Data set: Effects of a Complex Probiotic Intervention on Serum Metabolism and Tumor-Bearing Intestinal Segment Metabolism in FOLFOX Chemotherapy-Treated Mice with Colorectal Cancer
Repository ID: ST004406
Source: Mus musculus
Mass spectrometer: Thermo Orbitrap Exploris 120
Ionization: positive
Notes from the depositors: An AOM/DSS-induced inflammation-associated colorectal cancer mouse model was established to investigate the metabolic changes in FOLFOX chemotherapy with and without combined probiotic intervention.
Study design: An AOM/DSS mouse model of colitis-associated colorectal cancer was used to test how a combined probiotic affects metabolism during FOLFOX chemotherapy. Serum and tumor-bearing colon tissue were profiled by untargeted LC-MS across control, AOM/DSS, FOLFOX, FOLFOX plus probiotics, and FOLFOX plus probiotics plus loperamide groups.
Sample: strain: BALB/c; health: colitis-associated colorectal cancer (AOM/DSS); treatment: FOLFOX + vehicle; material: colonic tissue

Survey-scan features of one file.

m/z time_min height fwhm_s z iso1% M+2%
402.246 3.77 5.0e5 11 - - -
446.236 3.77 4.4e5 4 - - -
151.625 3.77 4.3e5 31 - - -
242.115 3.77 4.2e5 3 - - -
173.103 3.77 3.8e5 6 - - -
371.240 3.77 3.8e5 7 - - -
395.069 3.77 3.8e5 4 - - -
405.029 3.77 3.5e5 5 - - -
580.073 3.77 3.3e5 4 - - -
312.116 3.77 3.0e5 3 - - -
399.016 3.77 2.9e5 4 - - -
257.125 3.77 2.8e5 11 - - -
157.061 3.78 7.5e5 3 - - -
345.213 3.78 6.6e5 9 - - -
181.085 3.78 6.1e5 3 - - -
449.232 3.78 5.1e5 7 - - -
444.282 3.78 4.4e5 6 - - -
88.112 3.78 4.3e5 70 - - -
229.980 3.78 2.8e5 5 - - -
329.200 3.78 2.4e5 3 - - -
284.160 3.79 1.7e6 7 1 15 -
246.181 3.79 1.3e6 4 - - -
201.087 3.79 6.1e5 3 - - -
345.175 3.79 5.2e5 3 2 37 -
221.642 3.79 3.9e5 5 - - -
303.141 3.79 2.9e5 3 - - -
276.144 3.80 1.5e6 3 - - -
203.139 3.80 1.4e6 3 - - -
346.172 3.80 8.8e5 4 1 14 -
247.092 3.80 6.5e5 3 - - -
347.044 3.80 6.2e5 4 - - -
369.026 3.80 5.1e5 3 - - -
466.266 3.80 5.0e5 5 - - -
328.161 3.80 3.3e5 5 - - -
303.177 3.80 3.2e5 3 - - -
353.058 3.80 3.1e5 3 - - -
480.257 3.80 3.0e5 8 - - -
447.725 3.80 2.8e5 3 - - -
375.040 3.80 2.4e5 3 - - -
376.993 3.81 2.8e5 3 - - -
